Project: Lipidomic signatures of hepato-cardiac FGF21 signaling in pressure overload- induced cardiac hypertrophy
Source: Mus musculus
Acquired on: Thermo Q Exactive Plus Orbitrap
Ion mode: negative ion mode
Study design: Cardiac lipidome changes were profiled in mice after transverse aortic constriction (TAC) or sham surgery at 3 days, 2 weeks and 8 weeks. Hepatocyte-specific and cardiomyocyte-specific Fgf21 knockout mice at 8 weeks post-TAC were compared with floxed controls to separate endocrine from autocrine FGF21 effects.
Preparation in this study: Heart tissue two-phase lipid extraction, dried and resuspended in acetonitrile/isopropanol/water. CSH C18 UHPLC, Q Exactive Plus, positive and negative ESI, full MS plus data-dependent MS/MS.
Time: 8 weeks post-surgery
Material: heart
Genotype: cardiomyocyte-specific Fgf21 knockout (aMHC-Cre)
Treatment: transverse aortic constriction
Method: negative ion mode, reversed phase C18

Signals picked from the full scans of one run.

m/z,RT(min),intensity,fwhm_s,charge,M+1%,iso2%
762.6012,10.46,3.0e5,49,1,46,20
820.6194,10.46,2.7e5,13,1,54,14
725.6425,10.46,1.9e5,23,-,-,-
952.5594,10.46,1.7e5,14,1,65,27
954.4423,10.46,1.4e5,7,1,47,41
827.6206,10.46,1.1e5,7,1,60,-
952.4415,10.46,1.0e5,7,1,77,-
196.8781,10.46,7.5e4,26,-,-,-
951.4423,10.46,7.5e4,9,-,-,-
775.5142,10.46,6.8e4,11,-,-,-
729.6163,10.47,2.3e5,21,1,52,-
473.2830,10.47,1.8e5,32,-,-,-
924.4925,10.47,1.0e5,13,-,-,-
744.6008,10.47,1.0e5,12,-,-,-
844.5485,10.47,9.1e4,9,-,-,-
150.8883,10.47,8.6e4,32,-,-,-
925.4904,10.48,3.4e5,11,1,64,18
892.4816,10.48,1.4e5,7,1,82,-
159.9744,10.49,2.9e5,191,-,-,-
162.8873,10.49,1.0e5,76,-,-,-
951.5601,10.49,1.0e5,15,-,-,-
742.6327,10.49,1.0e5,48,-,-,-
871.6166,10.49,9.4e4,13,-,-,-
333.0186,10.49,6.9e4,83,-,-,-
783.5651,10.49,6.1e4,8,-,-,-
839.6195,10.50,2.2e5,54,-,-,-
794.6041,10.50,6.6e4,11,-,-,-
817.6168,10.52,3.2e5,19,1,28,-
154.9913,10.53,6.3e4,137,-,-,-
397.0311,10.53,6.0e4,126,-,-,-
806.5729,10.54,2.0e5,3,-,-,-
844.5948,10.54,1.4e5,16,-,-,-
474.2863,10.54,7.4e4,25,-,-,-
166.8900,10.54,7.3e4,30,-,-,-
621.0380,10.54,6.1e4,12,-,-,-
789.5648,10.55,1.8e5,12,-,-,-
802.5772,10.55,1.2e5,13,-,-,-
788.5612,10.59,3.1e5,14,-,-,-
230.9881,10.60,7.0e4,12,-,-,-
920.5707,10.60,6.9e4,9,-,-,-
746.5718,10.63,8.1e4,13,-,-,-
242.8233,10.64,1.2e5,13,-,-,-
248.8257,10.64,1.0e5,13,-,-,-
227.9067,10.64,6.7e4,14,-,-,-
242.9057,10.65,3.2e5,17,-,-,-
201.8582,10.65,1.6e5,17,-,-,-
245.8244,10.65,1.1e5,12,-,-,-
335.8568,10.65,6.8e4,13,-,-,-
182.9184,10.65,6.2e4,17,-,-,-
245.8947,10.67,2.6e5,8,-,-,-
244.8971,10.67,2.2e5,10,-,-,-
702.5455,10.67,1.9e5,14,1,45,-
183.9162,10.67,1.1e5,11,-,-,-
823.5832,10.67,9.2e4,17,-,-,-
330.8577,10.67,9.2e4,10,-,-,-
198.9035,10.67,8.2e4,6,-,-,-
198.8636,10.67,6.8e4,20,-,-,-
216.8532,10.67,6.4e4,18,-,-,-
199.8502,10.68,2.0e5,16,-,-,-
243.8241,10.68,1.9e5,14,-,-,-
244.8229,10.68,1.8e5,15,-,-,-
240.8250,10.68,1.8e5,15,-,-,-
334.8557,10.68,9.3e4,14,-,-,-
955.5228,10.68,8.7e4,12,-,-,-
359.8462,10.68,8.5e4,14,-,-,-
338.8582,10.68,7.7e4,8,-,-,-
226.9087,10.68,7.2e4,16,-,-,-
479.0339,10.68,6.5e4,76,-,-,-
909.6439,10.68,6.4e4,18,-,-,-
341.8579,10.74,7.9e4,39,-,-,-
342.8557,10.75,1.2e5,52,-,-,-
840.6230,10.76,9.6e4,51,-,-,-
319.0025,10.76,6.2e4,126,-,-,-
193.9258,10.78,1.1e5,217,-,-,-
611.0343,10.82,6.2e4,71,-,-,-
451.0394,10.83,6.2e4,134,-,-,-
746.6154,10.84,1.1e5,7,-,-,-
308.9981,10.84,7.2e4,77,-,-,-
875.4740,10.86,2.3e5,11,1,45,-
895.6283,10.86,6.0e4,16,-,-,-
1027.8673,10.86,6.0e4,21,-,-,-
982.5398,10.88,1.1e5,27,-,-,-
593.0438,10.88,7.2e4,99,-,-,-
757.5590,10.89,1.9e5,12,1,33,-
894.6249,10.89,1.1e5,15,-,-,-
822.5805,10.89,8.9e4,27,-,-,-
874.4762,10.89,7.4e4,15,-,-,-
772.5878,10.90,1.7e5,21,-,-,-
826.4707,10.90,1.4e5,11,1,53,-
900.5959,10.90,8.7e4,25,-,-,-
849.5987,10.91,2.0e5,27,-,-,-
746.6156,10.91,1.6e5,16,1,33,-
212.9973,10.91,6.8e4,18,-,-,-
946.5859,10.93,1.5e5,24,-,-,-
769.6251,10.93,8.3e4,10,-,-,-
870.6246,10.93,8.2e4,17,1,62,-
369.0362,10.93,6.2e4,42,-,-,-
772.5711,10.94,8.9e4,6,-,-,-
251.1401,10.94,6.5e4,49,-,-,-
980.5397,10.95,1.4e5,24,-,-,-
836.6204,10.95,7.7e4,23,-,-,-
846.6355,10.95,6.5e4,17,-,-,-
850.6017,10.96,1.0e5,25,-,-,-
773.5908,10.96,9.6e4,9,-,-,-
981.5384,10.97,2.0e5,27,-,-,-
235.1085,10.97,6.8e4,40,-,-,-
947.5888,10.99,1.1e5,22,-,-,-
483.0089,10.99,6.9e4,49,-,-,-
230.9876,10.99,6.6e4,14,-,-,-
403.0215,11.00,6.2e4,111,-,-,-
235.1449,11.08,7.8e4,98,-,-,-
768.5560,11.14,1.8e5,11,1,46,-
845.5925,11.14,6.4e4,11,-,-,-
627.5325,11.15,2.6e5,10,1,40,-
724.5199,11.16,1.6e5,9,1,51,-
359.8462,11.16,1.1e5,47,-,-,-
533.0426,11.16,6.0e4,101,-,-,-
215.8454,11.18,6.7e4,112,-,-,-
221.8783,11.23,1.4e5,155,-,-,-
176.8583,11.28,6.2e4,24,-,-,-
212.9102,11.33,1.3e5,125,-,-,-
289.0118,11.33,6.3e4,143,-,-,-
879.5965,11.33,6.1e4,85,-,-,-
803.5813,11.37,1.8e5,13,1,40,-
764.5613,11.37,7.2e4,10,-,-,-
908.6405,11.39,2.0e5,16,1,55,20
226.9087,11.39,1.2e5,92,-,-,-
228.9051,11.40,7.4e4,98,-,-,-
802.5773,11.41,1.6e5,14,-,-,-
861.6333,11.43,6.8e4,14,-,-,-
877.4886,11.46,6.0e4,14,-,-,-
850.5621,11.47,3.1e5,4,1,58,-
178.8578,11.53,1.3e5,38,-,-,-
746.6156,11.53,7.3e4,27,-,-,-
230.9883,11.53,7.0e4,21,-,-,-
330.8577,11.54,2.5e5,28,-,-,-
389.0060,11.56,6.4e4,46,-,-,-
177.9075,11.56,6.1e4,62,-,-,-
790.5773,11.58,7.7e4,13,-,-,-
194.9878,11.61,6.1e4,191,-,-,-
752.5608,11.62,3.5e5,14,-,-,-
800.6270,11.62,2.9e5,10,1,47,14
751.5379,11.62,7.7e4,10,-,-,-
914.6047,11.63,6.8e4,10,1,80,-
653.5483,11.65,2.6e5,10,1,48,-
805.6456,11.66,3.4e5,15,1,57,18
806.5720,11.66,2.7e5,14,1,57,-
753.5644,11.66,1.7e5,15,-,-,-
750.5346,11.66,1.5e5,10,-,-,-
885.6440,11.66,9.2e4,19,-,-,-
244.9036,11.67,6.7e4,22,-,-,-
812.5826,11.73,7.9e4,13,1,40,-
782.5720,11.73,7.0e4,13,-,-,-
893.4858,11.75,7.5e4,12,-,-,-
844.4810,11.75,6.4e4,15,-,-,-
333.8568,11.77,3.8e5,56,-,-,-
330.8577,11.77,3.1e5,31,-,-,-
338.8582,11.77,2.5e5,55,-,-,-
183.9162,11.77,2.0e5,118,-,-,-
884.6407,11.77,1.8e5,18,-,-,-
200.8505,11.77,1.6e5,116,-,-,-
178.8578,11.77,1.5e5,11,-,-,-
202.8564,11.77,1.3e5,93,-,-,-
341.8848,11.77,1.2e5,35,-,-,-
349.8172,11.77,1.1e5,53,-,-,-
820.6086,11.78,6.2e4,16,-,-,-
218.8773,11.83,1.4e5,88,-,-,-
274.8961,11.84,8.4e4,92,-,-,-
227.9066,11.85,1.8e5,116,-,-,-
698.5505,11.87,9.0e4,14,1,46,-
176.8584,11.88,7.2e4,49,-,-,-
764.5611,11.89,1.8e5,13,1,56,-
243.9057,11.92,2.2e5,111,-,-,-
198.8636,11.92,2.1e5,118,-,-,-
158.8919,11.94,4.0e5,207,-,-,-
178.8578,11.94,1.4e5,20,-,-,-
356.9995,11.97,6.8e4,175,-,-,-
778.5771,11.99,1.3e5,26,-,-,-
790.5770,11.99,1.0e5,12,-,-,-
240.9112,12.02,1.0e5,114,-,-,-
757.6133,12.03,6.8e4,17,-,-,-
851.5648,12.04,7.3e4,16,-,-,-
235.9306,12.04,6.2e4,204,-,-,-
840.6228,12.05,6.4e4,20,-,-,-
160.8851,12.06,1.7e5,211,-,-,-
931.6229,12.06,1.3e5,14,-,-,-
182.9184,12.06,1.0e5,86,-,-,-
821.5911,12.06,6.9e4,17,-,-,-
473.2830,12.06,6.3e4,18,-,-,-
875.6875,12.09,2.8e5,14,1,59,19
636.5581,12.09,1.2e5,11,1,46,-
757.6263,12.09,6.6e4,15,-,-,-
965.5764,12.09,6.1e4,15,-,-,-
820.5876,12.10,1.2e5,18,-,-,-
966.5757,12.10,1.0e5,15,1,61,-
835.6391,12.10,6.7e4,13,-,-,-
932.6260,12.10,6.4e4,16,-,-,-
857.6767,12.12,9.0e4,17,-,-,-
834.6355,12.13,1.4e5,15,-,-,-
850.6751,12.15,6.1e4,13,-,-,-
172.8886,12.16,7.7e4,70,-,-,-
177.8879,12.16,6.0e4,205,-,-,-
802.5773,12.17,2.1e5,11,-,-,-
849.6715,12.18,1.2e5,15,-,-,-
163.8865,12.19,1.9e5,164,-,-,-
159.8837,12.20,3.0e5,212,-,-,-
178.8577,12.22,1.4e5,4,-,-,-
790.5979,12.22,8.6e4,23,-,-,-
161.8929,12.23,3.9e5,192,-,-,-
180.9724,12.25,8.5e4,29,-,-,-
754.5769,12.25,6.6e4,10,-,-,-
184.8888,12.26,3.9e5,211,-,-,-
155.8858,12.26,2.8e5,213,-,-,-
220.8769,12.26,2.2e5,211,-,-,-
224.8798,12.26,1.4e5,204,-,-,-
247.8922,12.27,1.6e5,27,-,-,-
186.8871,12.29,2.6e5,213,-,-,-
820.6084,12.29,1.6e5,20,-,-,-
298.8674,12.30,8.0e4,61,-,-,-
395.0153,12.30,6.0e4,14,-,-,-
178.8577,12.31,1.6e5,5,-,-,-
157.8841,12.32,1.8e5,210,-,-,-
184.8630,12.32,7.9e4,22,-,-,-
1185.7369,12.33,1.6e5,21,1,70,-
821.6119,12.33,1.0e5,21,-,-,-
918.6610,12.33,7.9e4,20,-,-,-
206.9720,12.35,9.3e4,26,-,-,-
366.8073,12.35,6.5e4,24,-,-,-
192.8895,12.36,3.1e5,210,-,-,-
178.9768,12.36,7.3e4,73,-,-,-
218.8772,12.37,1.2e5,5,-,-,-
178.8577,12.39,1.3e5,4,-,-,-
216.8791,12.40,2.4e5,159,-,-,-
195.8544,12.40,6.5e4,25,-,-,-
825.6051,12.42,1.3e5,10,1,63,-
892.6452,12.44,9.9e4,16,1,55,-
164.8943,12.45,3.7e5,184,-,-,-
219.8781,12.45,2.3e5,203,-,-,-
332.8560,12.45,2.0e5,63,-,-,-
740.5609,12.45,1.1e5,11,-,-,-
848.6305,12.45,7.4e4,26,-,-,-
334.8557,12.46,4.3e5,117,-,-,-
796.5878,12.46,7.5e4,22,1,62,-
197.8514,12.46,7.2e4,27,-,-,-
247.8237,12.48,1.2e5,59,-,-,-
176.8583,12.48,7.3e4,15,-,-,-
816.6139,12.48,6.6e4,10,-,-,-
222.8777,12.49,3.6e5,208,-,-,-
330.8576,12.49,3.3e5,32,1,11,-
335.8567,12.49,2.7e5,52,-,-,-
178.8577,12.49,1.5e5,6,-,-,-
218.8773,12.49,1.4e5,28,-,-,-
741.5648,12.49,6.2e4,11,-,-,-
239.8172,12.49,6.0e4,47,-,-,-
376.8361,12.50,1.1e5,30,-,-,-
180.8894,12.55,6.7e4,46,-,-,-
158.8849,12.56,3.0e5,212,-,-,-
176.8582,12.56,6.7e4,6,-,-,-
243.8152,12.56,6.0e4,51,-,-,-
205.0085,12.57,6.3e4,36,-,-,-
871.5669,12.57,6.1e4,12,-,-,-
839.6196,12.58,1.3e5,19,1,58,-
304.8661,12.58,1.3e5,60,-,-,-
303.8665,12.58,6.8e4,60,-,-,-
569.0243,12.58,6.1e4,16,-,-,-
951.5061,12.61,2.4e5,14,1,56,26
1141.8442,12.61,6.4e4,18,-,-,-
178.8577,12.62,1.4e5,12,-,-,-
610.5616,12.62,8.1e4,14,-,-,-
870.5638,12.63,9.1e4,16,-,-,-
950.5072,12.64,1.2e5,13,-,-,-
473.2828,12.64,1.0e5,13,-,-,-
763.6044,12.64,8.4e4,22,-,-,-
241.8252,12.64,8.4e4,59,-,-,-
243.9529,12.64,8.2e4,55,-,-,-
245.0041,12.64,6.1e4,17,-,-,-
609.5580,12.65,1.8e5,19,-,-,-
176.8580,12.65,6.9e4,4,-,-,-
183.8551,12.65,6.5e4,18,-,-,-
258.9009,12.66,3.4e5,100,-,-,-
843.5934,12.66,2.2e5,17,1,52,-
902.5021,12.66,1.8e5,11,1,62,-
301.8664,12.66,9.7e4,63,-,-,-
293.1796,12.66,6.4e4,16,-,-,-
675.0471,12.66,6.1e4,24,-,-,-
248.8257,12.67,4.0e5,118,-,-,-
589.0317,12.67,6.2e4,13,-,-,-
230.9881,12.68,6.8e4,16,-,-,-
238.9321,12.68,6.4e4,125,-,-,-
259.9010,12.71,7.3e4,118,-,-,-
244.8291,12.71,6.5e4,56,-,-,-
178.8576,12.72,1.3e5,4,-,-,-
302.8653,12.72,8.1e4,61,-,-,-
176.8583,12.72,8.1e4,16,-,-,-
337.8560,12.74,7.6e4,53,-,-,-
321.0181,12.76,7.4e4,48,-,-,-
195.8543,12.81,7.5e4,19,-,-,-
164.8943,12.83,3.6e5,28,-,-,-
178.8576,12.84,1.5e5,4,-,-,-
245.8159,12.84,7.7e4,58,-,-,-
245.8242,12.85,4.2e5,61,-,-,-
189.8880,12.85,3.0e5,209,-,-,-
624.5577,12.85,2.9e5,12,1,39,-
216.8532,12.85,1.9e5,115,-,-,-
641.5481,12.85,7.6e4,8,-,-,-
178.9767,12.85,6.2e4,22,-,-,-
650.5738,12.87,6.9e4,10,-,-,-
192.8554,12.87,6.6e4,24,-,-,-
258.9008,12.89,3.0e5,15,-,-,-
236.8415,12.89,9.7e4,25,-,-,-
197.8513,12.89,8.3e4,22,-,-,-
197.8557,12.90,8.0e4,61,-,-,-
218.8773,12.93,1.1e5,9,-,-,-
341.8847,12.94,1.6e5,24,-,-,-
366.8072,12.94,6.4e4,17,-,-,-
205.8770,12.96,1.3e5,59,-,-,-
173.8813,12.96,1.1e5,22,-,-,-
793.6169,12.97,2.4e5,30,-,-,-
204.8782,12.97,1.3e5,61,-,-,-
656.5843,12.98,1.6e5,7,1,57,-
171.8842,12.99,3.0e5,25,-,-,-
307.0023,12.99,8.3e4,14,-,-,-
419.0329,12.99,6.6e4,13,-,-,-
246.9013,12.99,6.5e4,10,-,-,-
219.8747,13.01,2.1e5,22,-,-,-
201.8791,13.01,1.3e5,33,-,-,-
161.9124,13.01,1.3e5,65,-,-,-
190.8583,13.01,1.2e5,27,-,-,-
178.8576,13.02,1.6e5,12,-,-,-
732.5563,13.02,7.3e4,6,-,-,-
794.6200,13.02,7.3e4,28,-,-,-
326.1841,13.02,6.2e4,12,-,-,-
315.0077,13.02,6.0e4,53,-,-,-
845.6673,13.03,1.5e5,10,-,-,-
246.8948,13.03,1.3e5,12,-,-,-
712.5659,13.03,1.1e5,7,-,-,-
152.9102,13.03,9.5e4,13,-,-,-
206.9878,13.03,6.0e4,48,-,-,-
247.8922,13.05,3.6e5,14,-,-,-
249.8918,13.05,9.6e4,13,-,-,-
353.2163,13.05,6.9e4,14,-,-,-
230.9881,13.05,6.9e4,7,-,-,-
341.1961,13.05,6.8e4,12,-,-,-
176.8582,13.06,1.2e5,11,-,-,-
203.8774,13.06,9.8e4,36,-,-,-
209.8798,13.06,8.6e4,25,-,-,-
463.0224,13.06,6.6e4,9,-,-,-
850.5615,13.08,1.1e5,32,-,-,-
206.8783,13.08,8.2e4,20,-,-,-
814.6426,13.09,3.6e5,4,-,-,-
207.8778,13.09,2.2e5,58,-,-,-
218.8772,13.09,9.0e4,17,-,-,-
828.4860,13.09,8.0e4,4,-,-,-
269.0020,13.09,6.1e4,12,-,-,-
611.0342,13.09,6.0e4,44,-,-,-
758.5715,13.11,3.5e5,7,1,49,-
820.5878,13.11,2.6e5,5,-,-,-
819.6613,13.11,2.5e5,4,1,62,-
872.6847,13.11,2.3e5,4,1,56,-
832.6086,13.11,2.1e5,13,-,-,-
878.5929,13.11,1.8e5,13,1,51,-
210.8478,13.11,1.5e5,16,-,-,-
790.5404,13.11,1.3e5,32,-,-,-
877.4886,13.11,9.6e4,6,-,-,-
726.6447,13.11,9.3e4,5,-,-,-
453.0182,13.11,6.0e4,15,-,-,-
868.6446,13.13,2.6e5,7,1,58,-
846.6685,13.13,2.6e5,4,-,-,-
872.6400,13.13,1.7e5,11,1,58,-
894.6608,13.13,1.5e5,10,1,62,-
764.5509,13.13,1.5e5,4,-,-,-
176.8582,13.13,1.2e5,6,-,-,-
401.0060,13.13,8.1e4,13,-,-,-
300.9919,13.13,6.7e4,61,-,-,-
401.0426,13.13,6.6e4,6,-,-,-
319.0025,13.13,6.4e4,30,-,-,-
264.9908,13.13,6.4e4,26,-,-,-
178.8577,13.14,2.6e5,8,-,-,-
796.5869,13.14,1.5e5,4,-,-,-
774.5818,13.14,9.5e4,10,-,-,-
204.9886,13.14,9.0e4,14,-,-,-
854.5921,13.14,8.0e4,31,-,-,-
445.0319,13.14,8.0e4,23,-,-,-
511.0400,13.14,7.5e4,41,-,-,-
245.0040,13.14,6.8e4,27,-,-,-
541.0308,13.14,6.4e4,21,-,-,-
569.0245,13.14,6.2e4,11,-,-,-
591.0282,13.14,6.1e4,24,-,-,-
971.6532,13.15,3.3e5,6,1,68,-
1006.6058,13.15,2.9e5,5,1,67,-
473.2829,13.15,2.4e5,15,1,33,-
960.6702,13.15,1.7e5,4,1,64,-
479.0337,13.15,9.2e4,11,-,-,-
633.0372,13.15,7.6e4,12,-,-,-
847.6475,13.18,4.0e5,6,-,-,-
839.6198,13.18,3.5e5,11,1,75,-
798.6485,13.18,2.9e5,5,-,-,-
934.6554,13.18,2.8e5,6,-,-,-
797.6437,13.18,2.6e5,8,-,-,-
610.5614,13.18,2.6e5,15,-,-,-
